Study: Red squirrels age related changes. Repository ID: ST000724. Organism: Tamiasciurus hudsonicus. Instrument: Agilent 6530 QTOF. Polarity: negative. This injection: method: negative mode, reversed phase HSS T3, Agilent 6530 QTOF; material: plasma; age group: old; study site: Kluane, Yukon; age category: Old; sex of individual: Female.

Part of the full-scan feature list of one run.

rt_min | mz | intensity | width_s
0.58 | 228.902 | 3.0e4 | 3
0.58 | 364.877 | 2.5e4 | 2
0.58 | 104.954 | 2.2e4 | 3
0.58 | 230.899 | 2.0e4 | 3
0.58 | 170.944 | 1.8e4 | 2
0.58 | 240.928 | 1.7e4 | 2
0.58 | 366.875 | 1.6e4 | 2
0.58 | 422.837 | 1.2e4 | 2
0.58 | 424.833 | 1.2e4 | 2
0.58 | 550.779 | 9.6e3 | 2
0.58 | 482.792 | 9.1e3 | 2
0.58 | 618.767 | 8.4e3 | 2
0.58 | 286.861 | 3.3e4 | 3
0.58 | 288.858 | 3.2e4 | 3
0.58 | 354.849 | 1.5e4 | 2
0.58 | 346.817 | 1.3e4 | 2
0.58 | 290.856 | 1.0e4 | 3
0.58 | 160.915 | 8.5e3 | 3
0.59 | 278.830 | 3.3e4 | 3
0.59 | 276.833 | 2.7e4 | 3
0.59 | 218.874 | 1.7e4 | 3
0.59 | 280.827 | 1.6e4 | 3
0.59 | 220.871 | 1.6e4 | 3
0.59 | 344.820 | 1.0e4 | 2
0.60 | 154.061 | 1.8e4 | 2
0.60 | 336.788 | 1.1e4 | 3
0.61 | 179.056 | 1.2e5 | 3
0.61 | 92.929 | 7.9e4 | 4
0.61 | 94.925 | 5.0e4 | 4
0.61 | 225.061 | 5.0e4 | 3
0.61 | 89.025 | 2.3e4 | 2
0.61 | 118.051 | 1.9e4 | 3
0.61 | 298.114 | 1.4e4 | 2
0.61 | 119.036 | 1.4e4 | 2
0.61 | 161.045 | 1.1e4 | 3
0.62 | 145.062 | 7.0e4 | 3
0.62 | 268.802 | 6.4e4 | 3
0.62 | 266.805 | 4.2e4 | 3
0.62 | 270.799 | 4.0e4 | 3
0.62 | 150.887 | 3.8e4 | 5
0.62 | 152.884 | 3.6e4 | 5
0.62 | 210.843 | 2.8e4 | 5
0.62 | 326.761 | 2.5e4 | 4
0.62 | 208.846 | 2.0e4 | 5
0.62 | 560.592 | 1.9e4 | 3
0.62 | 328.758 | 1.9e4 | 3
0.62 | 502.634 | 1.7e4 | 3
0.62 | 444.676 | 1.7e4 | 3
0.62 | 562.589 | 1.6e4 | 3
0.62 | 384.719 | 1.5e4 | 2
0.62 | 442.679 | 1.5e4 | 3
0.62 | 500.636 | 1.4e4 | 2
0.62 | 794.425 | 1.4e4 | 3
0.62 | 386.716 | 1.3e4 | 2
0.62 | 212.840 | 1.3e4 | 5
0.62 | 272.796 | 1.2e4 | 3
0.62 | 324.763 | 1.2e4 | 2
0.62 | 446.672 | 1.2e4 | 3
0.62 | 203.021 | 1.2e4 | 3
0.62 | 558.596 | 1.2e4 | 3
0.62 | 154.881 | 1.1e4 | 5
0.62 | 119.947 | 1.0e4 | 3
0.62 | 564.587 | 9.5e3 | 3
0.62 | 330.755 | 8.1e3 | 3
0.63 | 215.034 | 2.4e6 | 4
0.63 | 61.990 | 8.5e4 | 4
0.63 | 242.054 | 6.9e4 | 4
0.63 | 174.089 | 2.5e4 | 4
0.63 | 325.127 | 2.2e4 | 3
0.63 | 152.049 | 9.1e3 | 3
0.63 | 165.041 | 9.0e3 | 5
0.63 | 181.068 | 8.3e3 | 5
0.63 | 210.067 | 8.1e3 | 3
0.64 | 135.030 | 1.5e5 | 5
0.64 | 157.037 | 4.4e4 | 4
0.67 | 130.062 | 9.1e3 | 4
0.68 | 539.134 | 1.3e5 | 3
0.68 | 133.014 | 1.2e5 | 4
0.68 | 541.131 | 4.9e4 | 3
0.68 | 597.091 | 3.8e4 | 3
0.68 | 264.056 | 3.3e4 | 3
0.68 | 228.080 | 1.6e4 | 3
0.68 | 149.045 | 1.3e4 | 3
0.68 | 286.038 | 1.3e4 | 3
0.68 | 266.053 | 1.3e4 | 3
0.68 | 161.009 | 9.6e3 | 5
0.68 | 655.050 | 8.5e3 | 3
0.69 | 105.020 | 3.2e4 | 4
0.69 | 167.020 | 1.9e4 | 4
0.69 | 189.007 | 1.2e4 | 4
0.69 | 162.978 | 1.1e4 | 4
0.69 | 144.030 | 9.8e3 | 4
0.70 | 195.811 | 3.8e4 | 9
0.70 | 163.061 | 3.4e4 | 2
0.71 | 197.808 | 4.7e4 | 9
0.72 | 145.014 | 1.2e5 | 4
0.72 | 101.025 | 2.2e4 | 3
0.72 | 224.958 | 1.3e4 | 2
0.72 | 87.010 | 1.1e4 | 5
0.73 | 175.025 | 1.5e4 | 4
0.73 | 306.058 | 8.7e3 | 4
0.73 | 279.038 | 2.6e4 | 12
0.74 | 191.020 | 7.8e4 | 4
0.79 | 147.029 | 1.2e4 | 4
0.82 | 112.986 | 8.0e3 | 7
0.85 | 146.983 | 3.6e4 | 7
0.85 | 258.997 | 8.3e3 | 5
0.86 | 269.087 | 3.5e4 | 11
0.86 | 208.975 | 1.1e4 | 9
0.87 | 313.051 | 1.3e4 | 12
0.87 | 173.009 | 1.0e4 | 7
0.87 | 146.045 | 8.2e3 | 5
0.88 | 201.038 | 1.1e5 | 12
0.88 | 187.042 | 3.6e4 | 11
0.88 | 125.001 | 2.6e4 | 12
0.88 | 126.998 | 1.0e4 | 11
0.91 | 185.994 | 9.7e3 | 4
0.92 | 128.035 | 2.0e5 | 4
0.92 | 240.049 | 2.1e4 | 5
0.92 | 101.024 | 9.7e3 | 6
0.92 | 218.066 | 8.1e3 | 5
0.93 | 145.014 | 5.5e4 | 5
0.93 | 243.061 | 1.0e4 | 5
0.96 | 175.025 | 8.9e3 | 6
0.98 | 163.061 | 4.2e4 | 4
0.98 | 180.063 | 9.0e3 | 5
0.98 | 89.025 | 8.8e5 | 11
0.98 | 179.056 | 6.8e4 | 11
0.98 | 333.093 | 9.4e3 | 13
0.98 | 186.044 | 9.2e3 | 11
1.00 | 225.062 | 1.6e4 | 11
1.01 | 189.040 | 2.7e4 | 4
1.02 | 167.020 | 4.7e4 | 6
1.03 | 147.027 | 1.6e4 | 7
1.03 | 133.050 | 1.5e4 | 8
1.03 | 115.004 | 2.5e4 | 4
1.04 | 191.020 | 6.4e4 | 5
1.07 | 157.012 | 9.8e3 | 11
1.10 | 135.031 | 7.3e4 | 11
1.10 | 171.008 | 9.5e3 | 7
1.22 | 128.035 | 8.5e4 | 6
1.24 | 288.120 | 1.1e4 | 5
1.26 | 115.003 | 1.1e4 | 5
1.29 | 151.026 | 1.0e5 | 7
1.34 | 180.066 | 9.4e4 | 6
1.34 | 117.019 | 8.4e4 | 6
1.34 | 424.136 | 1.2e4 | 3
1.34 | 383.121 | 8.7e3 | 4
1.35 | 279.039 | 8.3e4 | 7
1.35 | 248.053 | 9.0e3 | 7
1.35 | 361.092 | 8.9e3 | 5
1.37 | 209.012 | 1.2e4 | 4
1.39 | 243.062 | 2.3e4 | 7
1.39 | 289.067 | 1.9e4 | 5
1.40 | 189.040 | 1.4e4 | 7
1.53 | 161.044 | 2.7e4 | 12
1.54 | 103.040 | 2.3e4 | 9
1.54 | 117.019 | 1.6e4 | 5
1.54 | 229.069 | 1.2e4 | 9
1.54 | 171.027 | 1.3e4 | 15
1.54 | 215.038 | 9.5e3 | 12
1.56 | 162.838 | 1.1e4 | 65
1.58 | 160.841 | 1.2e4 | 29
1.62 | 130.087 | 5.6e4 | 10
1.62 | 207.086 | 1.7e4 | 4
1.62 | 198.074 | 9.8e3 | 7
1.72 | 129.060 | 6.6e4 | 10
1.82 | 371.121 | 1.0e4 | 7
1.88 | 267.074 | 5.2e5 | 7
1.88 | 535.155 | 1.6e5 | 4
1.88 | 303.050 | 8.2e4 | 8
1.88 | 557.136 | 3.2e4 | 5
1.88 | 335.061 | 2.7e4 | 10
1.88 | 365.041 | 1.1e4 | 11
1.88 | 825.217 | 9.7e3 | 4
1.88 | 96.961 | 8.5e3 | 11
1.89 | 325.032 | 1.1e4 | 18
1.93 | 160.044 | 1.4e4 | 8
2.21 | 142.050 | 8.7e3 | 6
2.24 | 207.076 | 1.4e4 | 9
2.34 | 115.040 | 9.5e4 | 12
2.56 | 232.059 | 2.1e4 | 9
2.57 | 164.071 | 1.7e5 | 7
2.57 | 188.986 | 1.2e5 | 6
2.57 | 351.132 | 8.9e3 | 7
2.59 | 117.055 | 1.3e4 | 7
2.89 | 136.991 | 1.7e4 | 7
3.08 | 117.056 | 1.6e4 | 7
3.14 | 172.991 | 9.7e3 | 7
3.38 | 218.103 | 6.6e4 | 8
3.58 | 185.043 | 1.1e4 | 6
3.59 | 257.100 | 8.7e3 | 5
3.60 | 117.056 | 1.9e5 | 6
3.67 | 145.051 | 1.2e5 | 7
3.68 | 407.173 | 5.8e4 | 5
3.68 | 239.059 | 2.2e4 | 6
3.68 | 429.155 | 2.0e4 | 6
3.68 | 411.163 | 1.5e4 | 5
3.69 | 203.083 | 2.8e5 | 7
3.69 | 261.041 | 1.2e4 | 8
